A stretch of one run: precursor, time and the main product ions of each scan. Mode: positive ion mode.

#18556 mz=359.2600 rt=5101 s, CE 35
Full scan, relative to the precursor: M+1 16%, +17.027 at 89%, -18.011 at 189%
dominant, above 30% of base peak: 341.198. intermediate, 10-30%: 251.256. minor, below 10%: 120.925,166.975,197.058,210.828,227.950,269.036,270.288,273.323,291.277,309.172,342.276.

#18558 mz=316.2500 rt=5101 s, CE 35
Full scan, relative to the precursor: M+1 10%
dominant, above 30% of base peak: 105.916,298.347. minor, below 10%: 157.017,280.228,281.266,283.214,297.063.

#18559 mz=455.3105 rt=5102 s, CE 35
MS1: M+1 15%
dominant, above 30% of base peak: 419.295,436.225,437.170. intermediate, 10-30%: 313.363,314.297,350.238. minor, below 10%: 137.098,446.421.

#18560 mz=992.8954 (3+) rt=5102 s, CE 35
dominant, above 30% of base peak: 1935.381,1956.900,1963.796,1973.321,1990.211,1993.683. intermediate, 10-30%: 841.676,842.371,911.253,927.014,1011.880,1068.763,1181.786,1183.219,1266.278,1322.572,1323.269,1873.515,1903.508,1922.076,1931.328,1950.159,1957.850,1966.392,1989.054,1991.077,1992.039,1996.063.

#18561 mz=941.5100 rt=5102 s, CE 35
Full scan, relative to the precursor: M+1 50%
dominant, above 30% of base peak: 423.690,599.406,622.258,643.488,708.482,779.672,849.117,850.215,857.666,880.247,897.944,924.039,929.663. intermediate, 10-30%: 470.572,518.467,591.274,604.482,676.385,685.580,706.404,719.520,731.734,742.374,757.151,768.341,799.416,875.198,895.740.

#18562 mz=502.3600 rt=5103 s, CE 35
dominant, above 30% of base peak: 370.237,371.198. minor, below 10%: 342.111,343.224,351.288,358.678,412.406,428.166,435.175,455.311,456.413,465.357,481.789,484.063,490.453.

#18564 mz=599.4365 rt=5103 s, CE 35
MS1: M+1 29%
dominant, above 30% of base peak: 412.272. intermediate, 10-30%: 426.181. minor, below 10%: 384.291,401.161,429.141,484.405,485.682,525.823,537.894,563.663,580.273,581.504,589.540.

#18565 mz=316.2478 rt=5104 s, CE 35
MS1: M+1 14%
dominant, above 30% of base peak: 105.994,298.238. intermediate, 10-30%: 280.980,299.270. minor, below 10%: 184.786,198.935,270.300,275.187,297.085.

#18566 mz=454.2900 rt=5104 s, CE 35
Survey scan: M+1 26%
dominant, above 30% of base peak: 313.332,436.242. minor, below 10%: 342.224,393.251,411.940,417.743.

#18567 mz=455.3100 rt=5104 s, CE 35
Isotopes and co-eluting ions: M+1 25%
dominant, above 30% of base peak: 350.342,419.386,437.133. intermediate, 10-30%: 313.391,314.307,436.133. minor, below 10%: 185.142,393.172.

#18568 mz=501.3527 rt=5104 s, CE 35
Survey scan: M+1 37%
dominant, above 30% of base peak: 370.312,371.262. intermediate, 10-30%: 484.482. minor, below 10%: 343.005,353.193,355.288,359.442,428.299,455.283,456.337,458.736,466.381,467.102,483.855,485.277,491.212.

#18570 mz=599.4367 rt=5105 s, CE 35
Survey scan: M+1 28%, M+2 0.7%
dominant, above 30% of base peak: 412.407. intermediate, 10-30%: 383.658,411.775,429.458,493.584. minor, below 10%: 221.037,301.065,426.352,443.269,497.415,553.032,581.363,582.221.

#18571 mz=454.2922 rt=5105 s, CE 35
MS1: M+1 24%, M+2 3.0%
dominant, above 30% of base peak: 313.302,436.167. minor, below 10%: 393.233.

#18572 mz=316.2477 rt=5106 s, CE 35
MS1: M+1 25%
dominant, above 30% of base peak: 105.940,298.281. intermediate, 10-30%: 270.243,299.213. minor, below 10%: 156.146,157.187,168.830,185.126,204.975,227.066,271.756,280.181.

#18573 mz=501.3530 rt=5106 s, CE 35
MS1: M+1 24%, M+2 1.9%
dominant, above 30% of base peak: 370.280,371.276. minor, below 10%: 342.044,343.181,353.415,385.417,456.746,483.041,484.304.

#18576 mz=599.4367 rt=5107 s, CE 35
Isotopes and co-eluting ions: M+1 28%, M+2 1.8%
dominant, above 30% of base peak: 412.322. intermediate, 10-30%: 384.251,426.295. minor, below 10%: 398.406,402.294,429.338,443.287,580.375,581.488.

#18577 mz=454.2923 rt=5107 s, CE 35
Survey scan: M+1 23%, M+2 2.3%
dominant, above 30% of base peak: 313.355,436.177. minor, below 10%: 393.192.

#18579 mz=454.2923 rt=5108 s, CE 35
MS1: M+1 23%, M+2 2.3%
dominant, above 30% of base peak: 313.310,314.392,419.436,436.221,437.206. intermediate, 10-30%: 350.354. minor, below 10%: 322.341,373.232,393.406,394.179.

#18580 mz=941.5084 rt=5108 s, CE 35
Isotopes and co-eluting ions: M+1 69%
dominant, above 30% of base peak: 549.180,581.516,599.024,613.367,614.250,662.564,703.990,741.557,748.155,819.485,881.450,909.578,911.553,922.753. intermediate, 10-30%: 421.396,596.012,696.672,712.867,725.304,751.879,896.811,923.416.

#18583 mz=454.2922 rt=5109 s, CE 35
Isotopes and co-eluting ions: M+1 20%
dominant, above 30% of base peak: 313.300,314.300,419.334,436.228,437.321. minor, below 10%: 350.259,393.209.

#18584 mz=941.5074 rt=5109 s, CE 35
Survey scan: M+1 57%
dominant, above 30% of base peak: 749.608,823.555,874.780,900.494,923.709. intermediate, 10-30%: 439.164,544.645,617.276,817.399,821.092,837.499,885.661,896.604,897.827. minor, below 10%: 346.352,423.275,477.017,677.573,712.384,806.574,811.794,835.485.

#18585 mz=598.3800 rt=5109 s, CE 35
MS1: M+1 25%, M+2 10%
dominant, above 30% of base peak: 401.197. intermediate, 10-30%: 409.065,412.417,418.331,467.178,482.196,503.297,512.563,524.553,532.737,549.969,552.222,563.423,572.090,576.586,580.458,581.506,585.953,588.804. minor, below 10%: 169.037,249.299,383.405,436.043,465.324,477.870,483.174,495.406,579.239.

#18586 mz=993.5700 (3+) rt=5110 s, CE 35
dominant, above 30% of base peak: 1857.949,1913.082,1922.266,1930.774,1946.461,1958.850,1972.501,1989.982. intermediate, 10-30%: 841.755,842.790,911.506,927.189,1011.705,1068.939,1119.545,1266.382,1322.944,1803.785,1831.748,1873.829,1905.443,1914.823,1953.902,1978.558,1981.255,1982.661,1985.891,1997.809.

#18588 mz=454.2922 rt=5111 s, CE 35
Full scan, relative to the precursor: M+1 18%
dominant, above 30% of base peak: 313.259,436.214,437.273. intermediate, 10-30%: 419.443. minor, below 10%: 393.119.

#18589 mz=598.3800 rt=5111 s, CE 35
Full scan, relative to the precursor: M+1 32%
dominant, above 30% of base peak: 401.263. intermediate, 10-30%: 419.079,538.464. minor, below 10%: 360.173,366.054,383.297,452.474,480.024,580.186.

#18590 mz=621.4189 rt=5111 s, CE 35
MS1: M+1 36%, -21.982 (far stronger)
dominant, above 30% of base peak: 451.483. minor, below 10%: 492.281,603.441.

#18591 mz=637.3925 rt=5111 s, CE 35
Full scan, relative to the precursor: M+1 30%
dominant, above 30% of base peak: 467.345. intermediate, 10-30%: 481.268. minor, below 10%: 325.160,327.298,379.435,437.888,521.762,540.406,591.334,598.871,601.421,619.500,624.775.

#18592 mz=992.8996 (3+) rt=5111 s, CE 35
dominant, above 30% of base peak: 1939.054,1970.289,1992.004. intermediate, 10-30%: 1266.406,1896.774,1914.203,1945.543,1967.427,1979.117,1981.729,1991.032,1996.027. minor, below 10%: 911.474,927.267,1011.988,1322.678,1890.156,1929.969,1931.707,1946.357,1954.137,1956.074,1963.523,1976.081,1978.133,1980.112,1986.373,1994.621.

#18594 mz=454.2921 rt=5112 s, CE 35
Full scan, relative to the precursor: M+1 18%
dominant, above 30% of base peak: 313.309,436.219,437.182. minor, below 10%: 393.233,394.235,419.440.

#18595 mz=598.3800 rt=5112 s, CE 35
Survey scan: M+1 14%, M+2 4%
dominant, above 30% of base peak: 383.316,401.084,518.350,557.305. intermediate, 10-30%: 243.271,323.820,417.190,567.217. minor, below 10%: 526.554.

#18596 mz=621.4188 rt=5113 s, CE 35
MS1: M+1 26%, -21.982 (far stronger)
dominant, above 30% of base peak: 451.394. intermediate, 10-30%: 465.404. minor, below 10%: 478.267,556.271,603.287.

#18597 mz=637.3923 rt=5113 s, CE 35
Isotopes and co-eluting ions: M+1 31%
dominant, above 30% of base peak: 467.305. intermediate, 10-30%: 481.381. minor, below 10%: 254.997,423.399,457.405,459.327,494.939,521.755,581.091,609.708,618.958,619.631.

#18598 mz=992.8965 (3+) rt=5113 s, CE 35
dominant, above 30% of base peak: 1968.862,1999.655. intermediate, 10-30%: 911.579,927.155,954.611,1119.234,1183.825,1809.414,1857.514,1874.516,1902.356,1908.901,1934.837,1941.789,1946.332,1961.639,1963.152,1974.859,1977.754,1981.063,1983.497,1986.704. minor, below 10%: 841.602,912.654,1323.339,1865.248,1923.831,1997.170.

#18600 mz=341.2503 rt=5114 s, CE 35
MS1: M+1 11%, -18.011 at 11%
dominant, above 30% of base peak: 323.319. minor, below 10%: 135.112,173.139,211.116,231.160,247.277,295.115,299.307,305.191,313.217.

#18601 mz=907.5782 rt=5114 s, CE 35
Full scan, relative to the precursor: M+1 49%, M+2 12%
dominant, above 30% of base peak: 454.311. intermediate, 10-30%: 267.054,376.057,436.222,593.005,686.398. minor, below 10%: 373.031.

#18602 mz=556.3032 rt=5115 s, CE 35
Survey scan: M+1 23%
dominant, above 30% of base peak: 538.469. intermediate, 10-30%: 220.108,537.737. minor, below 10%: 258.999,294.833,313.266,337.350,414.464,426.411,455.890,460.229,491.955,496.506,503.437,507.254,550.334.

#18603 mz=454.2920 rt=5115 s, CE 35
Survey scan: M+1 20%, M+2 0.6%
dominant, above 30% of base peak: 437.190,438.218. intermediate, 10-30%: 314.285,315.296. minor, below 10%: 175.139,244.174,286.243,351.256,395.089,403.268,419.401,420.339,447.946.

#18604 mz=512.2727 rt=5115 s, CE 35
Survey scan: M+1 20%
dominant, above 30% of base peak: 406.371,409.501,494.221,502.889,503.521. intermediate, 10-30%: 212.129,286.355,391.129,392.712,396.756,468.869,481.028,492.380,495.196. minor, below 10%: 278.867,291.192,309.103,346.266,381.395,398.851,413.308,427.092,449.414,463.224,466.466,467.267,476.932.

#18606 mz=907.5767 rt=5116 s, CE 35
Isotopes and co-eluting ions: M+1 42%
dominant, above 30% of base peak: 454.316. intermediate, 10-30%: 313.264,436.263,850.513,889.333. minor, below 10%: 501.434,552.248,597.133,647.452,649.559,736.680,839.993,849.585.

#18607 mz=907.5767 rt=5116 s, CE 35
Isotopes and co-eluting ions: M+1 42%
dominant, above 30% of base peak: 454.296,455.375. intermediate, 10-30%: 437.446,745.922,810.626,848.510,890.463. minor, below 10%: 436.132,484.288,543.079,590.203,611.385,630.291,643.354,664.475,760.985,796.772,812.954,847.143,864.944,874.729,891.304.

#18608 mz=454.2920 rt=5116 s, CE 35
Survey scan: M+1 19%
dominant, above 30% of base peak: 314.363,437.244,438.292. intermediate, 10-30%: 313.325. minor, below 10%: 244.096,395.213,420.232,446.912.

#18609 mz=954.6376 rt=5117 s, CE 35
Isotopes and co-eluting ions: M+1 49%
dominant, above 30% of base peak: 454.051,551.241,580.139,598.288,676.480,849.088,860.204,889.109,899.678,910.717,936.247,937.250. intermediate, 10-30%: 435.994,500.401,501.465,519.853,698.285,716.261,728.605,742.594,748.759,810.719,814.098,823.164,841.781,862.867,891.830,894.677.

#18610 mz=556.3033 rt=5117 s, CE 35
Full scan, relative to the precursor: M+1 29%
dominant, above 30% of base peak: 538.340. intermediate, 10-30%: 220.028. minor, below 10%: 337.296.

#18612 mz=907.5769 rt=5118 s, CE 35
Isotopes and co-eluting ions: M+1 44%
dominant, above 30% of base peak: 454.224. intermediate, 10-30%: 313.301,436.201. minor, below 10%: 393.222,728.220,888.897,889.702.

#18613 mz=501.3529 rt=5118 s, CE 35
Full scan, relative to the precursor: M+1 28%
dominant, above 30% of base peak: 370.193. minor, below 10%: 342.203,352.346,383.471,482.400,483.267.

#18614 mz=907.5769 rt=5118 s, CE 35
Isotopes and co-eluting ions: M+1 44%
dominant, above 30% of base peak: 454.119,455.306. intermediate, 10-30%: 611.214,679.482,796.477,807.135,890.603. minor, below 10%: 314.328,436.226,437.157,471.452,662.618,787.457,805.126,846.067,855.520.

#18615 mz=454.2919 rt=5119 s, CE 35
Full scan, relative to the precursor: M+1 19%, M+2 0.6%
dominant, above 30% of base peak: 314.288,437.145,438.201. intermediate, 10-30%: 313.282,315.304. minor, below 10%: 244.235,394.088,395.202,420.316,445.388.

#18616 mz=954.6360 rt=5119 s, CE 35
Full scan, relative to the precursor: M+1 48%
dominant, above 30% of base peak: 400.137,494.531,501.349,525.690,629.475,676.370,677.007,698.276,732.209,786.446,828.275,831.835,860.126,870.736,918.718,920.646,930.569,937.391. intermediate, 10-30%: 393.256,421.431,491.290,503.115,642.130,650.115,742.846,755.216,789.245,792.523.

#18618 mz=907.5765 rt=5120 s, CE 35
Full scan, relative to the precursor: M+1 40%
dominant, above 30% of base peak: 454.297,455.229. intermediate, 10-30%: 313.343,314.251,436.391,816.660,867.218. minor, below 10%: 330.786,437.430,453.454,727.813,842.677,844.399,858.341,864.197,868.100.

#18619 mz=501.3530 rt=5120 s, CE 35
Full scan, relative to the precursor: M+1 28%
dominant, above 30% of base peak: 370.292. minor, below 10%: 342.257,352.251,483.354.

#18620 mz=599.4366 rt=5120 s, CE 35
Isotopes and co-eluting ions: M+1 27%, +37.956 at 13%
dominant, above 30% of base peak: 412.293,413.216,427.190. intermediate, 10-30%: 426.202,430.190,469.306,582.383. minor, below 10%: 170.975,212.881,220.950,277.196,369.302,372.448,384.375,385.180,406.801,415.249,429.346,441.438,455.438,479.292,502.596,535.546,540.091,556.171,581.396,583.407,591.051.

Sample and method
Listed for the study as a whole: food metagenome, blank sample
Mass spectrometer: LTQ-FT (Thermo Fisher Scientific)
Sample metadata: organism: food metagenome; food: Natto
Data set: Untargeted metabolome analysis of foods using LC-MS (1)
